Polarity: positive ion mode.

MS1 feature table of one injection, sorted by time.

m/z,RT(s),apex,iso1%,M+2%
490.289,399,1.4e4,-,-
736.486,400,6.7e3,39,-
239.966,400,4.6e3,-,-
375.249,400,7.5e3,24,-
594.306,400,1.8e4,31,6
283.661,400,1.1e4,-,-
611.300,400,5.3e3,-,-
529.330,400,4.1e3,63,-
308.644,400,3.3e3,-,-
316.630,401,7.5e3,38,-
492.345,401,6.5e3,-,-
275.664,401,5.9e3,-,-
611.293,401,4.9e3,-,-
617.313,401,3.8e3,27,-
525.288,401,3.5e3,-,-
473.263,401,7.1e3,-,-
506.808,402,6.4e3,-,-
692.458,402,7.1e3,32,-
343.222,402,6.2e3,26,-
217.101,402,4.1e3,-,-
349.295,402,1.7e4,-,-
150.101,402,3.4e3,-,-
722.498,402,3.3e3,-,-
151.095,403,7.6e3,-,-
483.286,403,2.0e4,56,-
243.644,403,1.4e4,37,-
482.234,403,1.3e4,-,-
443.249,403,1.2e4,-,-
228.233,403,1.1e4,-,-
520.235,403,8.4e3,41,47
565.255,403,7.9e3,25,-
310.308,403,7.1e3,-,-
446.299,403,5.9e3,-,-
965.560,403,4.1e3,54,-
502.762,403,3.9e3,-,-
292.300,403,1.9e4,22,-
464.814,403,1.6e4,26,-
228.229,403,1.2e4,-,-
441.204,403,9.4e3,25,-
293.609,403,6.8e3,33,-
570.244,403,6.1e3,-,-
725.556,403,5.0e3,48,-
678.476,403,4.8e3,36,-
390.276,404,4.5e3,-,-
477.286,404,4.3e3,57,-
474.295,404,1.1e4,45,13
426.355,404,6.6e3,-,-
447.215,404,5.9e3,22,-
810.588,404,4.2e3,50,-
632.218,404,3.4e3,-,-
245.635,404,1.2e4,-,-
490.261,404,5.8e3,-,-
528.340,404,5.6e3,27,-
648.430,404,5.2e3,-,-
272.659,404,5.0e3,43,-
394.366,405,9.9e3,27,-
494.357,405,9.2e3,30,-
634.450,405,5.9e3,36,-
472.356,405,3.5e3,-,-
590.425,406,6.9e3,36,-
604.408,406,5.3e3,34,-
272.936,406,3.6e3,-,-
472.365,406,3.4e3,-,-
128.018,407,5.9e3,-,-
134.116,407,4.7e3,-,-
158.026,407,2.3e4,-,-
362.237,407,3.3e3,-,-
438.301,407,3.2e3,-,-
236.999,407,3.2e3,-,-
546.398,407,6.4e3,35,-
264.640,407,5.9e3,-,-
534.392,407,3.5e3,-,-
512.308,408,8.8e3,20,-
184.002,408,6.8e3,-,-
239.966,408,5.5e3,-,-
485.232,408,5.4e3,-,-
349.274,408,4.2e3,30,-
214.917,408,1.9e4,-,-
110.008,408,1.0e4,-,-
125.083,408,6.7e3,-,-
185.113,408,6.1e3,-,-
560.381,408,4.6e3,33,-
502.373,408,4.3e3,-,-
143.995,408,1.0e4,-,-
301.076,408,4.0e3,-,-
229.139,408,3.8e3,-,-
487.209,408,3.7e3,-,-
173.131,408,3.5e3,-,-
536.370,409,1.4e4,-,-
126.993,409,3.6e3,-,-
644.380,409,3.3e3,-,-
356.349,409,3.2e3,-,-
463.301,409,4.3e3,-,-
533.388,409,8.3e3,-,-
255.945,409,5.1e3,-,-
472.395,409,5.0e3,-,-
234.037,409,4.0e3,-,-
538.347,409,3.2e3,-,-
419.275,410,5.2e3,29,-
73.531,410,3.7e3,-,-
360.361,410,1.0e4,25,-
375.250,410,5.2e3,-,-
313.272,410,1.2e4,20,-
523.232,410,8.0e3,24,-
428.584,411,1.9e4,7,-
452.528,411,1.7e4,-,-
447.217,411,1.2e4,23,-
507.268,411,8.6e3,35,-
262.123,411,5.6e3,-,-
280.300,411,5.3e3,-,-
722.515,411,4.8e3,43,-
470.231,411,3.6e3,-,-
245.635,411,2.5e4,24,-
450.356,411,1.8e4,25,-
574.388,411,8.7e3,35,-
262.120,411,5.8e3,-,-
217.104,411,5.5e3,-,-
516.355,411,4.2e3,-,-
324.288,411,8.3e3,21,-
124.958,411,3.3e3,-,-
346.269,412,7.4e3,16,-
370.270,412,6.0e3,-,-
494.358,412,1.1e4,21,-
577.519,412,3.4e3,46,-
480.306,412,3.3e3,-,-
437.191,412,3.3e3,-,-
482.551,413,4.8e3,-,-
538.241,413,3.6e3,29,51
520.273,413,1.5e4,25,-
477.228,413,1.1e4,-,-
533.383,414,7.2e3,-,-
562.327,414,7.9e3,29,-
323.638,414,7.2e3,39,-
631.330,414,5.4e3,-,-
282.673,414,5.4e3,50,-
524.607,414,2.5e4,4,-
490.329,414,1.7e4,25,-
608.322,414,1.6e4,35,8
506.359,414,6.9e3,-,-
290.669,414,5.2e3,-,-
364.252,414,4.6e3,-,-
301.072,414,3.6e3,-,-
472.356,414,3.3e3,-,-
315.650,414,3.3e3,48,-
184.072,415,1.1e4,-,-
255.942,415,5.3e3,-,-
239.962,415,4.1e3,-,-
312.361,415,8.1e3,-,-
117.959,415,3.6e3,-,-
115.963,416,7.7e3,-,-
433.253,416,3.2e3,-,-
244.110,416,1.5e4,-,-
400.379,416,7.2e3,25,-
450.286,416,5.0e3,-,-
301.075,416,3.8e3,25,-
432.257,417,7.2e3,-,-
263.237,417,4.9e3,-,-
787.602,417,3.6e3,-,-
337.273,417,1.5e4,26,-
184.001,417,5.9e3,-,-
100.510,417,3.8e3,-,-
239.966,417,3.8e3,-,-
182.961,417,3.3e3,-,-
217.104,417,6.2e3,-,-
244.613,417,3.7e3,-,-
399.770,417,3.4e3,-,-
140.997,418,1.2e4,-,-
169.025,418,7.2e3,-,-
472.248,418,7.0e3,-,-
225.911,418,9.0e3,-,-
478.328,418,8.7e3,23,-
627.532,418,7.4e3,41,-
337.104,418,4.1e3,-,-
149.081,418,3.7e3,-,-
752.528,418,3.5e3,40,-
184.984,418,7.1e3,-,-
309.203,418,7.0e3,21,-
297.239,418,4.2e3,-,-
577.520,418,3.7e3,56,-
538.343,418,3.3e3,-,-
215.092,419,5.1e3,-,-
413.266,419,4.9e3,-,-
229.139,419,3.9e3,-,-
480.404,419,8.9e3,30,-
69.993,419,4.1e3,-,-
437.195,419,3.4e3,-,-
508.336,419,3.7e3,-,-
644.492,420,3.2e3,-,-
782.563,420,2.3e4,40,-
628.381,420,8.8e3,31,-
441.188,420,7.8e3,-,-
285.241,420,7.8e3,-,-
583.260,420,5.3e3,-,-
811.601,420,4.9e3,-,-
425.426,420,3.8e3,-,-
516.354,420,3.7e3,-,-
329.163,420,3.7e3,-,-
725.554,420,2.4e4,35,-
808.578,420,1.7e4,38,-
448.290,420,1.2e4,-,-
572.370,420,9.4e3,-,-
780.546,420,8.6e3,42,-
588.256,420,5.8e3,-,-
302.615,420,5.7e3,-,-
403.233,420,5.3e3,-,-
495.241,420,4.0e3,-,-
484.768,420,3.6e3,-,-
867.541,420,3.3e3,-,-
768.583,420,3.2e3,-,-
151.034,421,8.4e3,-,-
280.105,421,4.0e3,-,-
229.142,421,3.7e3,-,-
566.275,421,1.8e4,28,-
518.254,421,1.4e4,-,-
550.385,421,8.9e3,30,-
520.772,421,7.5e3,-,-
512.282,421,5.6e3,65,-
529.252,421,5.4e3,-,-
459.221,421,4.3e3,-,-
620.196,421,3.6e3,-,-
600.468,421,3.4e3,-,-
538.243,421,2.4e4,27,-
504.533,421,2.1e4,-,-
269.643,421,2.1e4,25,-
464.532,421,1.6e4,-,-
483.945,421,1.5e4,-,-
273.163,421,1.3e4,-,-
502.296,421,1.3e4,32,-
290.139,421,7.6e3,-,-
493.811,421,7.1e3,97,-
760.929,421,5.3e3,88,-
940.526,421,3.8e3,46,-
367.180,421,3.8e3,-,-
421.271,422,1.1e4,-,-
985.609,422,1.0e4,57,27
500.244,422,9.8e3,-,-
252.649,422,6.3e3,-,-
271.980,422,5.4e3,-,-
443.250,422,4.4e3,-,-
503.286,422,3.8e3,-,-
199.189,422,4.9e3,-,-
443.255,422,4.6e3,-,-
541.294,422,1.1e4,44,-
781.949,422,7.6e3,34,-
500.804,422,6.2e3,-,-
514.333,422,2.6e4,66,-
533.306,422,7.7e3,26,-
794.990,422,7.3e3,87,-
500.797,422,6.9e3,-,-
510.772,422,3.9e3,-,-
502.780,422,3.4e3,-,-
292.146,422,3.4e3,-,-
522.556,422,3.2e3,-,-
184.072,423,2.0e4,-,-
528.918,423,1.4e4,-,-
273.674,423,1.4e4,-,-
531.808,423,9.1e3,39,-
283.664,423,8.0e3,-,-
491.796,423,5.6e3,57,-
177.956,423,5.3e3,-,-
505.792,423,3.9e3,-,-
294.187,423,1.8e4,41,-
797.035,423,6.6e3,105,-
527.601,423,6.6e3,-,-
314.025,423,4.0e3,-,-
848.008,423,3.9e3,-,-
159.946,423,3.2e3,-,-
552.332,423,2.5e4,43,-
535.357,423,2.2e4,105,-
530.375,423,1.6e4,-,-
468.439,423,1.2e4,25,-
311.163,423,1.1e4,38,-
291.646,423,8.1e3,-,-
375.215,423,7.7e3,56,-
388.201,423,4.5e3,50,-
442.387,423,4.1e3,-,-
814.007,423,3.6e3,99,-
514.644,423,3.3e3,-,-
369.888,423,3.2e3,-,-
554.334,424,1.5e4,63,-
808.023,424,1.4e4,110,-
303.191,424,9.2e3,46,-
839.521,424,7.8e3,96,-
289.647,424,5.1e3,-,-
312.160,424,5.1e3,32,-
847.509,424,5.0e3,77,-
240.099,424,4.1e3,-,-
831.032,424,3.9e3,99,-
593.818,424,3.8e3,-,-
295.184,424,3.8e3,-,-
563.823,424,3.4e3,57,-
572.301,424,3.4e3,-,-
580.284,424,3.3e3,-,-
808.029,424,1.5e4,108,-
396.382,424,1.2e4,30,-
626.301,424,1.0e4,-,-
585.827,424,4.9e3,50,-
571.309,424,4.3e3,-,-
332.128,424,3.7e3,-,-
323.638,424,1.6e4,33,-
592.345,424,1.2e4,36,-
546.894,424,8.3e3,-,-
332.628,424,7.5e3,-,-
315.650,424,6.6e3,29,-
630.304,424,5.6e3,-,-
512.415,424,4.2e3,-,-
593.809,424,4.0e3,-,-
580.294,424,3.5e3,-,-
331.625,424,3.4e3,-,-
646.276,425,1.9e4,44,19
625.313,425,1.7e4,-,-
600.403,425,9.1e3,33,-
614.336,425,9.4e3,28,-
604.310,425,3.5e3,-,-
735.414,425,4.4e3,50,-
783.557,426,3.6e3,-,-
489.356,426,5.6e3,-,-
429.321,426,4.8e3,-,-
385.293,427,5.1e3,29,30
724.533,427,4.1e3,-,-
273.646,427,5.1e3,-,-
371.265,427,4.5e3,47,-
490.332,427,4.4e3,29,-
354.283,427,3.6e3,-,-
530.322,428,1.1e4,-,-
467.330,428,7.1e3,-,-
297.238,428,5.1e3,20,-
100.509,428,3.6e3,-,-
503.249,428,3.4e3,-,-
488.358,428,1.9e4,-,-
84.959,428,1.1e4,-,-
475.279,428,6.0e3,26,-
367.319,428,5.5e3,24,-
167.011,428,5.2e3,-,-
427.303,428,4.2e3,-,-
399.766,428,3.6e3,-,-
503.242,428,3.3e3,-,-
311.256,428,5.1e3,-,-
752.533,428,3.4e3,-,-
472.356,428,3.9e3,-,-
419.259,428,3.3e3,35,-
403.281,428,3.2e3,-,-
538.343,428,3.2e3,-,-
294.672,429,2.2e4,31,-
550.624,429,5.1e3,-,-
628.540,429,3.5e3,-,-
237.219,429,3.5e3,-,-
225.911,429,8.7e3,15,-
634.336,429,5.2e3,33,-
134.116,429,4.6e3,-,-
184.112,429,3.4e3,33,-
303.670,429,3.2e3,-,-
214.918,429,8.6e3,-,-
425.214,429,6.8e3,-,-
437.194,429,3.6e3,-,-
706.529,430,4.0e3,52,-
182.959,430,3.5e3,-,-
337.103,430,3.8e3,-,-
166.104,430,3.3e3,-,-
261.130,430,5.6e3,-,-
261.127,431,5.0e3,-,-
706.520,431,4.0e3,52,-
530.345,431,1.7e4,29,-
359.150,432,9.6e3,23,-
325.199,432,5.9e3,34,-
768.576,432,4.9e3,-,-
271.616,432,4.6e3,-,-
357.143,432,4.0e3,-,-
285.221,432,1.4e4,21,-
422.730,432,3.9e3,-,-
523.248,433,1.0e4,-,-
567.273,433,7.7e3,-,-
388.392,433,6.1e3,27,-
669.415,433,4.2e3,-,-
479.243,433,4.1e3,-,-
443.226,433,3.9e3,-,-
484.247,433,1.9e4,-,-
261.643,433,1.0e4,-,-
300.289,433,8.1e3,21,-
735.416,433,7.3e3,-,-
564.261,433,5.6e3,-,-
991.570,433,5.3e3,40,-
561.251,433,3.7e3,-,-
484.251,433,1.8e4,-,-
524.247,433,1.3e4,-,-
736.935,433,7.3e3,79,-
463.257,433,7.2e3,-,-
513.264,433,6.0e3,53,-
504.777,433,5.5e3,34,-
470.343,433,5.4e3,-,-
908.540,433,5.1e3,70,-
717.960,433,4.3e3,83,-
525.257,433,3.8e3,-,-
745.919,433,3.5e3,75,-
513.762,433,3.4e3,51,-
469.111,433,2.6e4,-,-
953.620,433,1.5e4,59,26
253.652,433,1.4e4,30,-
470.543,433,1.4e4,-,-
471.921,433,1.3e4,-,-
